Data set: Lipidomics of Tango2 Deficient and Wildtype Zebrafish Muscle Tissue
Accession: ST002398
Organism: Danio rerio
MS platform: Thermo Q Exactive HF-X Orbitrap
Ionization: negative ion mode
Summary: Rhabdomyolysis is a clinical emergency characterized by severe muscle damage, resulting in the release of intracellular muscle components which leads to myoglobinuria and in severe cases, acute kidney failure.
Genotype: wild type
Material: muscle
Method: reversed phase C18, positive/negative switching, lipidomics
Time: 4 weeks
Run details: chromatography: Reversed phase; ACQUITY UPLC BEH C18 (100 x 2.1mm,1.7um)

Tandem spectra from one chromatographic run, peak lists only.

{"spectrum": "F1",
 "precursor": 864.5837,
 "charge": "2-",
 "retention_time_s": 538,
 "masses": [327.2297, 435.0199, 845.0738, 283.2418, 950.0166, 365.7368, 367.0124, 137.5446, 465.0957, 369.6702],
 "heights": [100, 80, 43, 42, 39, 37, 37, 35, 33, 33]}

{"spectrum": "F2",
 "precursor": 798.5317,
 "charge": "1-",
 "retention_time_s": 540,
 "masses": [275.2023, 255.2326, 60.9336, 78.9578, 258.2576, 128.8463, 244.9328, 349.6775, 67.9172, 57.0644],
 "heights": [100, 76, 15, 11, 8, 7, 7, 6, 6, 6]}

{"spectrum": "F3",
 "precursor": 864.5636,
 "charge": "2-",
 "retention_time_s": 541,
 "masses": [327.2325, 329.2490, 283.2396, 436.0251, 301.6558, 701.1937, 168.0420, 435.0177, 285.2548, 651.0605, 516.6552, 876.2642, 630.0420],
 "heights": [100, 74, 54, 34, 34, 28, 26, 24, 21, 19, 19, 17, 17]}

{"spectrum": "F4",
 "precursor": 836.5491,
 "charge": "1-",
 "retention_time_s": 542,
 "masses": [241.2172, 327.2339, 283.2428, 329.2486, 78.9580, 60.9336, 702.2229, 301.7094, 140.0113, 59.0129, 824.3857],
 "heights": [100, 89, 48, 46, 31, 21, 16, 16, 15, 15, 10]}

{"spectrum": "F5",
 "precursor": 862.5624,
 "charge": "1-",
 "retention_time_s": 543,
 "masses": [213.0139, 60.9321, 701.9259, 110.8757, 250.2298],
 "heights": [100, 80, 51, 41, 39]}

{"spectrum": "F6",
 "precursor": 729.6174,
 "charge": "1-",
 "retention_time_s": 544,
 "masses": [60.9308, 301.7072, 60.9277, 701.9501, 683.6067, 334.4113],
 "heights": [100, 76, 76, 69, 52, 45]}

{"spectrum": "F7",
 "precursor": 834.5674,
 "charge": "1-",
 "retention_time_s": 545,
 "masses": [327.2334, 283.2434, 78.9580, 60.9321, 329.2493, 140.0107, 59.0128, 196.0376, 301.2174, 229.1971, 60.9354, 62.0764, 701.6114, 355.7188, 154.1893, 257.2292, 118.1282, 719.0256],
 "heights": [100, 57, 41, 26, 23, 22, 21, 20, 16, 15, 13, 12, 11, 11, 11, 10, 10, 10]}

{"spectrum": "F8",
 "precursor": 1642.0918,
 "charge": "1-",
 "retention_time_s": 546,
 "masses": [279.2330, 327.2345, 283.2415, 329.2463, 277.2151, 786.5156, 702.1328, 1069.3639, 196.0366, 166.2569, 649.0273, 156.7686, 257.7169],
 "heights": [100, 48, 26, 18, 17, 12, 11, 8, 8, 7, 7, 7, 6]}

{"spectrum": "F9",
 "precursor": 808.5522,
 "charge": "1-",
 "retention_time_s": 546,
 "masses": [327.2339, 303.2341, 301.2199, 60.9290, 279.2324, 411.8427, 404.4971, 346.3730, 407.0123, 406.7439, 411.9776, 409.1404, 406.2681, 400.8703, 408.1089, 78.9582, 406.1323, 409.7670],
 "heights": [100, 75, 58, 57, 52, 49, 48, 47, 44, 44, 44, 43, 43, 43, 42, 41, 41, 41]}

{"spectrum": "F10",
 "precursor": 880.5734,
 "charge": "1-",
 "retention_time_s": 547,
 "masses": [277.2177, 152.9954, 335.2599, 78.9582, 329.2498, 327.2333, 701.7041, 465.2413, 96.9688, 648.8641, 633.9411, 820.5494, 554.9133, 363.2240, 474.3922, 93.8777],
 "heights": [100, 55, 43, 41, 21, 18, 11, 9, 7, 6, 6, 6, 6, 5, 5, 5]}

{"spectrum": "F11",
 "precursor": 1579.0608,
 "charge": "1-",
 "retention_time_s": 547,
 "masses": [279.2328, 327.2323, 283.2409, 280.2341, 140.0112, 328.2344, 786.5071, 710.7186, 329.2478, 710.8615, 277.2172, 787.5136, 196.0371, 284.2450, 155.4024, 476.2699, 178.6180, 169.0178],
 "heights": [100, 48, 31, 23, 17, 16, 15, 15, 14, 14, 13, 13, 12, 10, 8, 8, 7, 7]}

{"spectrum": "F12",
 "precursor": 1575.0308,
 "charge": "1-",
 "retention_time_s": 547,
 "masses": [279.2341, 327.2338, 283.2418, 786.5117, 140.0118, 277.2166, 329.2480, 701.7122, 328.2330, 653.7343, 451.8656, 521.5138, 284.2461, 787.5144, 1527.2048, 338.6351, 476.2782, 701.8774],
 "heights": [100, 61, 27, 22, 22, 21, 19, 19, 16, 15, 15, 15, 14, 14, 14, 13, 13, 12]}

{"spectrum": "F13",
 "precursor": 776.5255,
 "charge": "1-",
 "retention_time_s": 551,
 "masses": [241.2173, 327.2329, 283.2435, 78.9580, 168.0425, 60.9342, 301.7039, 59.0128, 466.2917, 229.1947, 67.0203, 224.0688, 702.0895, 256.2750, 306.8149, 493.0059, 531.6953, 152.9942],
 "heights": [100, 46, 28, 13, 12, 10, 10, 6, 6, 5, 5, 5, 5, 4, 4, 4, 4, 4]}

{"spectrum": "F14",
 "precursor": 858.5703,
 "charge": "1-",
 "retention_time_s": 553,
 "masses": [301.2176, 349.2755, 241.0121, 255.2329, 78.9581, 256.2371, 152.9955, 303.2335, 96.9689, 304.2373, 60.9330, 257.2260, 702.1039, 223.0016, 242.0162, 391.2259, 519.4783, 168.0434],
 "heights": [100, 93, 88, 86, 85, 58, 51, 39, 29, 29, 26, 21, 20, 17, 13, 11, 11, 10]}

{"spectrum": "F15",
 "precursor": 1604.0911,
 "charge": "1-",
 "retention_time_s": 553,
 "masses": [255.2333, 301.2175, 764.5255, 301.6518, 257.2266, 279.2323, 327.2327, 711.5999, 255.2053, 711.7411, 480.3130, 329.2487, 168.0425, 189.5160, 611.7966, 545.7763, 378.5106, 351.6068],
 "heights": [100, 92, 40, 15, 13, 11, 9, 8, 7, 7, 7, 6, 6, 5, 5, 5, 5, 4]}

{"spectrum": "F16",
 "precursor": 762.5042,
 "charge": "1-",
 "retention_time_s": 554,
 "masses": [279.2333, 303.2326, 253.2178, 241.2179, 305.2498, 277.2171, 78.9581, 255.2342, 60.9349, 301.7086, 140.0112, 702.0410, 61.9874, 227.2021, 493.4118, 249.2633, 168.0426, 434.5237],
 "heights": [100, 45, 38, 34, 33, 24, 18, 13, 11, 11, 10, 8, 8, 6, 6, 6, 6, 5]}

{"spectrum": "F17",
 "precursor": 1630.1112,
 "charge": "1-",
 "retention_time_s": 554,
 "masses": [301.2178, 281.2491, 255.2332, 790.5434, 764.5211, 303.2313, 279.2326, 257.2261, 168.0430, 702.3383, 224.0682, 1626.8088, 301.1840],
 "heights": [100, 58, 55, 27, 25, 16, 16, 14, 11, 9, 7, 6, 6]}

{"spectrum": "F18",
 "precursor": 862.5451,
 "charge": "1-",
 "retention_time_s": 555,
 "masses": [60.9352, 213.0141, 702.0092, 267.2347, 659.8187, 176.1220, 205.2576, 95.8979, 169.8430, 89.9838, 209.0766],
 "heights": [100, 96, 95, 78, 67, 63, 61, 59, 55, 54, 53]}

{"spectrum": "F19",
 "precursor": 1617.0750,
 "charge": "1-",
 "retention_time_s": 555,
 "masses": [329.2497, 327.2337, 283.2459, 285.2599, 330.2491, 328.2348, 711.6102, 836.5276, 196.0378, 837.5303, 255.2334, 301.2155, 140.0114, 286.2622, 524.2780, 526.2932, 176.6984, 271.0799],
 "heights": [100, 70, 32, 30, 28, 26, 23, 18, 15, 13, 12, 12, 11, 10, 9, 9, 7, 7]}

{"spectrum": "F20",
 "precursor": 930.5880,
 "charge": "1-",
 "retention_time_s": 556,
 "masses": [335.2599, 327.2325, 283.2435, 702.0688, 78.9580, 183.9007, 654.1290, 652.8828],
 "heights": [100, 58, 24, 11, 10, 9, 8, 8]}

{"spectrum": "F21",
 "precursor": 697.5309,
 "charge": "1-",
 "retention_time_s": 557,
 "masses": [78.9580, 168.0427, 697.5297, 60.9320, 279.2324, 60.9289, 373.0497, 277.2174, 338.9483, 134.8643, 117.1532, 221.0108],
 "heights": [100, 77, 33, 3, 2, 2, 2, 2, 1, 1, 1, 1]}

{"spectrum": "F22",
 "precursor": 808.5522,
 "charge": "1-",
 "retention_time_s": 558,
 "masses": [301.2175, 712.0592, 60.9400, 78.9580, 257.2295, 464.3156, 59.0131, 748.5306, 327.2331, 531.4151, 60.9431, 168.0424, 221.9921, 261.0983, 146.0318],
 "heights": [100, 26, 22, 17, 16, 14, 12, 12, 10, 10, 10, 10, 9, 9, 9]}

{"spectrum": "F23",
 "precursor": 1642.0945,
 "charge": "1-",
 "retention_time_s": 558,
 "masses": [327.2331, 329.2498, 283.2414, 301.7083, 255.2321, 702.7728, 285.2598, 301.2143, 836.5261, 124.7768, 764.5383, 281.2478, 183.0475, 917.6254, 183.2716, 524.2867, 283.3842],
 "heights": [100, 84, 47, 33, 26, 25, 23, 22, 20, 16, 14, 14, 13, 13, 12, 11, 11]}

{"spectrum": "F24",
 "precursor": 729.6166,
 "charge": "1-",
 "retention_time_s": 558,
 "masses": [711.2650, 60.9394, 123.9610, 235.8081, 349.1326, 438.6644],
 "heights": [100, 56, 29, 26, 26, 26]}

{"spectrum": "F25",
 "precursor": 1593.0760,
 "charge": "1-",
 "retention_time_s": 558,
 "masses": [327.2335, 305.2498, 283.2405, 306.2503, 329.2468, 711.3476, 140.0104, 303.2320, 279.2320, 301.2150, 328.2333, 255.2315, 330.2526, 196.0370, 284.2454, 1052.3380, 317.6351, 143.1991],
 "heights": [100, 94, 38, 29, 28, 26, 25, 21, 20, 18, 17, 16, 15, 14, 14, 12, 12, 11]}

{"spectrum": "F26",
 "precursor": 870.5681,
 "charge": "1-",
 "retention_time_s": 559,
 "masses": [335.2600, 327.2335, 283.2440, 78.9581, 224.0694, 168.0434, 702.7853, 60.9355, 229.1982, 162.0322, 560.3340, 469.1575, 599.9437, 375.7428],
 "heights": [100, 50, 29, 18, 15, 9, 8, 8, 5, 5, 5, 5, 4, 4]}

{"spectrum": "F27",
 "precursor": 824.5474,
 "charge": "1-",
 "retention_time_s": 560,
 "masses": [301.2169, 255.2333, 701.1357, 60.9345, 257.2275, 168.0437, 60.9314, 172.1091, 626.8680, 563.3933, 76.9152],
 "heights": [100, 88, 20, 19, 18, 15, 14, 12, 11, 11, 9]}

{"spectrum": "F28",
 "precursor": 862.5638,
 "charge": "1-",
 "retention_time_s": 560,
 "masses": [60.9334, 701.7993, 213.0145, 60.9364, 750.0599, 386.0296, 179.0598, 121.8501, 94.9454],
 "heights": [100, 81, 61, 51, 50, 48, 47, 45, 42]}

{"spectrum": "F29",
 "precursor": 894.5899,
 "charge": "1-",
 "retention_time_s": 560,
 "masses": [277.2178, 349.2753, 710.3615, 112.9847, 301.7155, 710.5008, 78.9580, 554.2852, 224.0696, 550.0405, 308.7227, 618.2609, 241.1335, 84.9903],
 "heights": [100, 55, 17, 16, 11, 11, 6, 6, 6, 6, 6, 5, 5, 4]}

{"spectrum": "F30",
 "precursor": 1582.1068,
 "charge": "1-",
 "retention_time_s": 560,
 "masses": [279.2336, 255.2335, 277.2177, 766.5400, 740.5289, 710.5897, 281.2473, 168.0432, 256.2361, 301.2150, 253.2172, 278.2201, 1161.4447, 224.0701, 327.2275, 177.3366, 108.8924, 339.1314],
 "heights": [100, 79, 52, 17, 15, 8, 8, 8, 7, 6, 4, 4, 3, 3, 3, 3, 3, 3]}

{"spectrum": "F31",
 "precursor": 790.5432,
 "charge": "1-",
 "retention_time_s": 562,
 "masses": [281.2488, 301.2177, 255.2333, 253.2187, 78.9582, 710.7180, 257.2289, 301.7096, 168.0430, 329.2515, 224.0697, 60.9393, 60.9424, 277.2170, 59.0130, 318.3313, 407.9207, 285.2616],
 "heights": [100, 77, 22, 18, 18, 17, 16, 14, 14, 13, 13, 9, 8, 7, 6, 6, 5, 5]}

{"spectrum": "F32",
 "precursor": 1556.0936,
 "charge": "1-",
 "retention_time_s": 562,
 "masses": [255.2334, 277.2179, 740.5246, 279.2307, 168.0424, 253.2155, 480.3120, 702.4420, 502.2969, 224.0697, 327.2325, 1265.4331, 171.7278, 134.3061],
 "heights": [100, 80, 26, 6, 4, 4, 3, 3, 2, 2, 2, 2, 2, 2]}

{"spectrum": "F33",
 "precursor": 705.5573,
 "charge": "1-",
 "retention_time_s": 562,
 "masses": [78.9580, 168.0426, 705.5547, 60.9318, 689.5979, 199.1687, 507.4282, 96.9677],
 "heights": [100, 86, 30, 3, 1, 1, 1, 1]}

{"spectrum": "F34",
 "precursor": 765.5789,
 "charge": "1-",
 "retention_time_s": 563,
 "masses": [279.2335, 78.9581, 168.0426, 281.2491, 277.2181, 705.5552, 255.2328, 256.2368, 301.2174, 302.2205, 224.0702, 60.9369, 702.2178, 257.2271, 60.9338, 59.0128, 119.0781, 122.9850],
 "heights": [100, 54, 51, 41, 37, 23, 20, 12, 11, 10, 5, 4, 4, 3, 3, 3, 2, 2]}

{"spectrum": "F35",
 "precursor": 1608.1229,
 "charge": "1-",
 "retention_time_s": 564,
 "masses": [279.2336, 281.2489, 277.2182, 766.5431, 255.2324, 702.0638, 168.0427, 281.2164, 279.2020, 224.0685, 1253.9756, 327.2357, 1181.6012, 794.7778, 119.5733, 229.4806, 458.8466, 163.5195],
 "heights": [100, 99, 92, 47, 16, 6, 6, 6, 5, 5, 5, 5, 5, 5, 4, 4, 4, 4]}

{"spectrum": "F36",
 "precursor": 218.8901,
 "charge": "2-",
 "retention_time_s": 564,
 "masses": [174.9897, 178.9927, 198.9998, 198.9822, 170.9872, 190.9932, 175.0369, 60.1879, 154.9923, 199.0183, 159.0406, 83.6764, 60.5819, 132.9894, 53.4649, 104.1360],
 "heights": [100, 52, 50, 47, 35, 26, 24, 17, 15, 15, 13, 13, 12, 12, 11, 11]}

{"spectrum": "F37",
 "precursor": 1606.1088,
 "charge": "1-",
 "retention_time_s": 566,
 "masses": [255.2334, 277.2184, 281.2469, 301.2151, 790.5447, 740.5323, 327.2338, 701.9071, 279.2318, 1269.0461, 459.6894, 253.2153, 760.2598, 1263.9962, 131.0464, 181.3817, 164.1588, 145.3894],
 "heights": [100, 99, 31, 21, 19, 19, 17, 10, 10, 10, 10, 10, 10, 8, 7, 7, 7, 7]}

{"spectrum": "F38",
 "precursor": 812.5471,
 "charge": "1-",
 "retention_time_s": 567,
 "masses": [305.2484, 303.2333, 275.2028, 241.2179, 269.2497, 327.2344, 78.9580, 60.9348, 329.2522, 140.0111, 289.2156, 255.2330, 59.0129, 196.0366, 283.2462, 347.2594, 752.5212, 702.1110],
 "heights": [100, 90, 66, 51, 45, 44, 36, 33, 29, 29, 27, 27, 20, 19, 17, 17, 17, 17]}

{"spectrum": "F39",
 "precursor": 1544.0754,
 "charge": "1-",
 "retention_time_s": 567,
 "masses": [279.2335, 281.2488, 303.2336, 277.2177, 301.2185, 710.6796, 255.2316, 762.5149, 329.2455, 241.2160, 257.2263, 140.0112, 253.2159, 196.0380, 397.1003, 661.4602, 180.0509, 279.5996],
 "heights": [100, 94, 81, 57, 56, 27, 26, 24, 23, 21, 18, 17, 14, 9, 9, 8, 8, 7]}

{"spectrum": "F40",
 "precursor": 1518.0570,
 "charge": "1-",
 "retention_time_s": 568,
 "masses": [301.2177, 255.2335, 281.2491, 257.2277, 736.4968, 303.2315, 279.2320, 703.1552, 301.6544, 762.5107, 452.2758, 140.0108, 196.0381, 203.1781, 169.7200, 277.2162, 1516.2355, 566.7972],
 "heights": [100, 74, 40, 23, 18, 16, 10, 10, 8, 8, 8, 7, 7, 6, 6, 5, 5, 4]}

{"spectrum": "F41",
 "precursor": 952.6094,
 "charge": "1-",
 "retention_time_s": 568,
 "masses": [327.2328, 357.2795, 283.2449, 582.3569, 703.1219, 168.0427, 806.2108, 78.9579, 498.7290, 667.6194, 224.0731],
 "heights": [100, 83, 51, 20, 20, 16, 12, 12, 12, 11, 9]}

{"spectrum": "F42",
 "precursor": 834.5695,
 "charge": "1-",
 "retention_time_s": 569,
 "masses": [277.2175, 327.2336, 78.9582, 281.2480, 349.2755, 282.2533, 152.9950, 60.9347, 464.3174, 701.9880, 59.0128, 279.2337, 140.0115],
 "heights": [100, 61, 49, 46, 46, 34, 29, 21, 15, 14, 12, 12, 12]}

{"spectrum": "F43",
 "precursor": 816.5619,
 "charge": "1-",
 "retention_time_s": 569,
 "masses": [279.2336, 281.2492, 329.2494, 215.2646, 277.2179, 78.9581, 285.2600, 168.0427, 224.0690, 279.2690, 59.0128, 307.2654, 327.2336, 504.3077, 305.2535, 303.2351, 280.2391],
 "heights": [100, 53, 37, 18, 17, 13, 11, 8, 7, 5, 5, 4, 4, 4, 3, 2, 2]}

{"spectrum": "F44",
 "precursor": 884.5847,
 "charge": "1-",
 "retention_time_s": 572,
 "masses": [241.0117, 283.2673, 78.9580, 349.2767, 284.2685, 152.9949, 327.2333, 301.2184, 711.1050, 223.0006, 710.9609, 302.2213, 96.9688, 419.2549, 420.2608, 168.0442, 224.0678, 582.3058],
 "heights": [100, 98, 83, 70, 66, 54, 30, 27, 23, 22, 22, 20, 16, 15, 14, 12, 11, 11]}

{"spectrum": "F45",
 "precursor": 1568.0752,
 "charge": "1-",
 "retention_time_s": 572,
 "masses": [301.2176, 281.2490, 255.2335, 762.5137, 712.5896, 257.2260, 140.0111, 196.0372, 478.2930, 203.1799, 188.1389, 154.8594, 570.3335],
 "heights": [100, 87, 33, 16, 15, 15, 12, 11, 10, 7, 4, 4, 3]}

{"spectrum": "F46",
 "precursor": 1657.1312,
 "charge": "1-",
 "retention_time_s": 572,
 "masses": [255.2334, 327.2331, 256.2370, 791.5525, 790.5434, 283.2416, 712.6417, 328.2345, 168.0432, 224.0698, 712.5152, 480.3085, 284.2452, 160.2434, 130.1467, 155.3865, 327.1973, 145.9612],
 "heights": [100, 32, 20, 15, 14, 13, 8, 8, 5, 4, 4, 4, 4, 4, 3, 3, 3, 3]}

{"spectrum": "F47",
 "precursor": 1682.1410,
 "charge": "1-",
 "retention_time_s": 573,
 "masses": [281.2491, 255.2334, 327.2335, 790.5381, 816.5616, 283.2433, 279.2322, 329.2466, 224.0692, 168.0438, 701.4456, 281.2161, 480.3148, 507.7113, 327.1928, 229.1961, 1001.2422, 701.5651],
 "heights": [100, 80, 70, 32, 29, 28, 19, 12, 9, 8, 6, 6, 5, 5, 5, 5, 5, 5]}

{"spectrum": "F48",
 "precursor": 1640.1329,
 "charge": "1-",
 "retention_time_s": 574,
 "masses": [327.2337, 255.2335, 774.5463, 790.5434, 283.2414, 464.3173, 711.8542, 229.1959, 168.0434, 480.3074, 1028.0375, 166.4964, 327.1933, 722.5006, 613.9152, 281.2485, 630.5250, 412.4138],
 "heights": [100, 76, 37, 32, 32, 18, 10, 8, 7, 6, 6, 6, 6, 6, 6, 6, 5, 5]}

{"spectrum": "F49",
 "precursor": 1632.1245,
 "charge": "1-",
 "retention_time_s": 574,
 "masses": [255.2334, 277.2181, 281.2496, 327.2332, 283.2420, 712.1655, 790.5518, 279.2322, 766.5444, 168.0430, 224.0693, 301.6487, 480.3159, 303.2336, 740.5268, 627.3531, 1109.6195, 398.3098],
 "heights": [100, 77, 65, 54, 27, 24, 23, 21, 19, 16, 13, 10, 9, 9, 8, 8, 8, 8]}

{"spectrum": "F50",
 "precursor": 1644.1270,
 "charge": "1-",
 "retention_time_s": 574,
 "masses": [327.2339, 255.2330, 329.2483, 269.2486, 301.2176, 283.2415, 712.2710, 790.5411, 778.5415, 331.2619, 168.0431, 301.7122, 480.3098, 523.3447, 1358.9423, 494.3260, 484.8466, 257.2235],
 "heights": [100, 96, 75, 72, 56, 48, 40, 34, 32, 31, 24, 20, 16, 14, 13, 13, 13, 12]}

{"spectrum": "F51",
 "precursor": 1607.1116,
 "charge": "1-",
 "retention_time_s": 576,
 "masses": [255.2334, 277.2173, 327.2325, 278.2215, 256.2370, 283.2421, 740.5298, 741.5343, 301.7039, 791.5479, 328.2352, 790.5416, 702.2572, 168.0430, 480.3129, 281.2462, 224.0682, 255.2051],
 "heights": [100, 82, 35, 18, 18, 16, 14, 14, 12, 12, 9, 9, 9, 8, 8, 7, 7, 5]}

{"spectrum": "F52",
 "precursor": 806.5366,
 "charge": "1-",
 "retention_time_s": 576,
 "masses": [349.2754, 277.2180, 255.2326, 78.9580, 152.9955, 327.2354, 712.6309, 391.2291, 60.9424, 140.0114, 283.2420, 589.4662, 301.2152, 398.1936, 78.0562],
 "heights": [100, 39, 24, 14, 13, 11, 6, 6, 5, 5, 3, 3, 2, 2, 2]}

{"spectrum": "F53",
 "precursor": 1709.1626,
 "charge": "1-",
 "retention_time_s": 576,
 "masses": [281.2490, 327.2343, 282.2520, 816.5559, 817.5630, 283.2417, 328.2345, 168.0428, 224.0680, 284.2438, 702.1241, 669.0596, 145.5605],
 "heights": [100, 37, 25, 22, 16, 12, 9, 7, 6, 5, 4, 3, 3]}

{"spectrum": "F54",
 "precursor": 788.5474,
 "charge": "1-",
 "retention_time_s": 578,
 "masses": [303.2330, 307.2649, 305.2492, 279.2332, 301.2175, 241.2169, 265.2177, 140.0111, 78.9581, 255.2335, 257.2286, 196.0383, 60.9354, 59.0129, 253.2196, 702.0740, 259.2441, 281.2481],
 "heights": [100, 72, 71, 69, 55, 39, 35, 28, 26, 24, 19, 17, 17, 15, 13, 13, 11, 9]}

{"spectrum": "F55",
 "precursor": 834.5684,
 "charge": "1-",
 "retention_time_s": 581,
 "masses": [327.2335, 283.2437, 464.3151, 78.9581, 60.9322, 60.9352, 229.1959, 281.2463, 152.9952, 59.0126],
 "heights": [100, 42, 30, 27, 20, 15, 13, 12, 12, 9]}

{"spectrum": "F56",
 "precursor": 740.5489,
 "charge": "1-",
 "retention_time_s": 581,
 "masses": [288.2932, 241.2176, 152.9952, 740.5494, 277.2181, 281.2490, 278.2213, 282.2522, 78.9580, 279.2268, 171.0064, 60.9363, 701.8985, 255.2337, 227.0336, 283.2572, 377.2146, 287.2862],
 "heights": [100, 42, 12, 10, 9, 7, 7, 6, 6, 4, 4, 3, 3, 2, 2, 2, 2, 2]}

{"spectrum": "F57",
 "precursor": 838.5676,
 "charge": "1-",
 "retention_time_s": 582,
 "masses": [269.2487, 301.2173, 329.2509, 257.2276, 60.9361, 78.9581, 331.2647, 702.2483, 59.0128, 140.0116, 168.0421, 494.3232, 224.0714, 654.6956, 159.0648, 476.0797, 524.2330, 128.1071],
 "heights": [100, 96, 34, 26, 25, 23, 20, 20, 12, 12, 11, 10, 9, 9, 9, 9, 8, 7]}

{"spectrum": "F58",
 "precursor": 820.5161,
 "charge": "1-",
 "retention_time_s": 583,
 "masses": [269.2491, 152.9951, 78.9580, 405.2413, 423.2502, 327.2329, 96.9685, 60.9310, 701.9389, 60.9340, 358.9134, 733.4947, 380.9830, 281.2483, 112.9370, 71.9335],
 "heights": [100, 46, 28, 16, 9, 9, 5, 5, 4, 4, 3, 3, 3, 3, 3, 2]}

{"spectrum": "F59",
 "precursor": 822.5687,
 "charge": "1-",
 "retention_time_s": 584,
 "masses": [279.2334, 335.2596, 78.9581, 152.9954, 60.9361, 327.2343, 270.2523, 269.2503, 702.4938, 168.0440, 160.8413, 452.3164, 283.2466, 364.8327, 612.9442, 310.0568, 337.9208, 258.7147],
 "heights": [100, 37, 13, 10, 10, 10, 10, 8, 7, 5, 5, 5, 5, 4, 4, 4, 3, 3]}

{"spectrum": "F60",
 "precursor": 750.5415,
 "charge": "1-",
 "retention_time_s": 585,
 "masses": [227.2018, 255.2332, 301.2178, 269.2491, 78.9581, 257.2285, 60.9356, 140.0113, 702.0397, 690.5121, 303.2339, 168.0424, 59.0130, 301.2780, 196.0383, 727.9525, 180.1264],
 "heights": [100, 67, 60, 40, 15, 13, 11, 9, 8, 7, 6, 6, 5, 5, 5, 4, 4]}

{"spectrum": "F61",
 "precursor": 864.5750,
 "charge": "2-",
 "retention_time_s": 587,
 "masses": [269.2466, 327.2306, 329.2473, 196.0367, 436.0199, 1126.7164, 736.9060, 267.2306, 147.0181, 121.0142],
 "heights": [100, 61, 59, 41, 40, 40, 40, 40, 33, 33]}

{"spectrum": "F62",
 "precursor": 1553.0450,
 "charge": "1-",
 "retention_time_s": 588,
 "masses": [281.2491, 327.2332, 255.2337, 283.2427, 328.2340, 710.0209, 282.2494, 140.0114, 196.0378, 256.2361, 279.2329, 763.5206, 284.2434, 329.2458, 789.5271, 1030.2327, 1037.6609, 149.1311],
 "heights": [100, 100, 92, 48, 35, 27, 23, 22, 17, 17, 15, 15, 13, 11, 11, 9, 9, 9]}

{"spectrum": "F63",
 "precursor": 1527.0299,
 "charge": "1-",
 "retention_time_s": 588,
 "masses": [255.2332, 327.2333, 283.2427, 256.2352, 328.2345, 709.0864, 762.5186, 140.0115, 763.5160, 196.0388, 453.2898, 531.5938, 196.0063, 602.7167],
 "heights": [100, 73, 29, 22, 20, 18, 13, 12, 12, 11, 9, 7, 7, 6]}

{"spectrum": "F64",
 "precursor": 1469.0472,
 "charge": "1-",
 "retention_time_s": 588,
 "masses": [255.2334, 327.2334, 283.2430, 328.2379, 256.2360, 763.5172, 762.5127, 709.0946, 452.2813, 140.0113, 196.0381, 284.2455, 229.1961, 780.5190, 121.8690, 107.0856, 135.9901, 119.1206],
 "heights": [100, 61, 28, 22, 22, 13, 13, 12, 9, 9, 9, 8, 5, 4, 4, 4, 4, 3]}

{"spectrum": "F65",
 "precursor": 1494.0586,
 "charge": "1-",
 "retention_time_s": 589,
 "masses": [327.2338, 255.2332, 281.2492, 283.2438, 762.5168, 140.0120, 196.0378, 788.5309, 452.2782, 229.1956, 478.2926, 701.6726, 494.9824, 766.0786],
 "heights": [100, 87, 79, 48, 24, 17, 14, 12, 10, 9, 7, 6, 5, 4]}

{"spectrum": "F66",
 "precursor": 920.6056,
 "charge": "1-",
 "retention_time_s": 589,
 "masses": [303.2333, 349.2750, 702.2173, 168.0427, 78.9580, 624.8531, 347.9719, 87.9459, 182.9293, 119.9253, 286.2277],
 "heights": [100, 62, 11, 9, 9, 7, 6, 6, 6, 6, 6]}

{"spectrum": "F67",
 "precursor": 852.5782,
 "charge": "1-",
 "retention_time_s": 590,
 "masses": [255.2337, 303.2350, 329.2499, 281.2494, 60.9366, 702.0076, 792.5488, 78.9579, 420.4377, 154.9488, 534.7521],
 "heights": [100, 63, 55, 44, 19, 18, 14, 11, 9, 8, 8]}

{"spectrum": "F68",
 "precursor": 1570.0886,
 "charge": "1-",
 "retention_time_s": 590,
 "masses": [255.2334, 327.2338, 281.2493, 283.2436, 140.0114, 762.5139, 710.8287, 196.0376, 788.5358, 301.7099, 269.2483, 227.2009, 229.1954, 710.9531, 478.2917, 358.0405, 262.0272],
 "heights": [100, 92, 87, 41, 19, 16, 15, 13, 10, 10, 7, 6, 6, 5, 5, 4, 4]}

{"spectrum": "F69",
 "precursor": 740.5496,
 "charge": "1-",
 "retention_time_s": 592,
 "masses": [288.2932, 241.2177, 255.2333, 277.2176, 152.9955, 78.9579, 740.5464, 60.9425, 710.6564, 710.5252, 469.2616, 168.0419, 171.0072],
 "heights": [100, 40, 16, 16, 10, 7, 6, 4, 4, 3, 3, 3, 2]}

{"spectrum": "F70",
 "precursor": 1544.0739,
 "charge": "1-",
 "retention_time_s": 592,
 "masses": [255.2333, 327.2336, 283.2437, 762.5089, 452.2796, 140.0113, 196.0379, 229.1957, 281.2494, 283.2113, 702.1022, 702.2488, 214.0481, 1290.4866, 1299.6797, 1078.9744, 434.2659, 325.8904],
 "heights": [100, 65, 30, 18, 11, 10, 8, 6, 3, 2, 2, 2, 2, 2, 2, 2, 2, 2]}

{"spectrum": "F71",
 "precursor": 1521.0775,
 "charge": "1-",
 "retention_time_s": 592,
 "masses": [281.2491, 327.2330, 255.2331, 283.2435, 282.2529, 328.2342, 711.4877, 140.0110, 789.5344, 478.2939, 284.2462, 711.3455, 196.0378, 788.5267, 822.4733, 505.0693, 422.9873, 135.7029],
 "heights": [100, 79, 36, 33, 25, 23, 14, 14, 14, 13, 12, 9, 9, 7, 7, 6, 5, 5]}

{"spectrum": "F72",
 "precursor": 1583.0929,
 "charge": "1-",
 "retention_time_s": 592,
 "masses": [255.2334, 327.2337, 283.2436, 256.2368, 328.2366, 762.5070, 763.5095, 452.2774, 140.0110, 284.2486, 196.0371, 301.7082, 229.1957, 255.2636, 711.4061, 453.2826, 281.2479, 334.5374],
 "heights": [100, 62, 28, 20, 17, 16, 12, 12, 11, 10, 9, 9, 6, 5, 3, 3, 3, 2]}

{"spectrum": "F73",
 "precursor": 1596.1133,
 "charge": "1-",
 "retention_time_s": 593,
 "masses": [327.2334, 281.2490, 255.2340, 283.2428, 269.2492, 253.2178, 716.5341, 788.5370, 762.5062, 140.0118, 804.5652, 277.2182, 229.1954, 478.2957, 156.7796, 227.2010, 281.2161, 709.1330],
 "heights": [100, 96, 50, 45, 32, 27, 16, 12, 12, 11, 9, 9, 8, 7, 7, 6, 6, 6]}

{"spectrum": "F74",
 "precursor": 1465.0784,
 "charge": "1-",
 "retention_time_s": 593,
 "masses": [255.2334, 327.2332, 283.2437, 762.5112, 452.2819, 140.0115, 301.7088, 711.2654, 196.0375, 327.1925, 229.1968, 506.2685, 249.1866, 434.1230, 1202.9510],
 "heights": [100, 78, 34, 26, 15, 14, 12, 11, 7, 6, 4, 4, 3, 3, 3]}
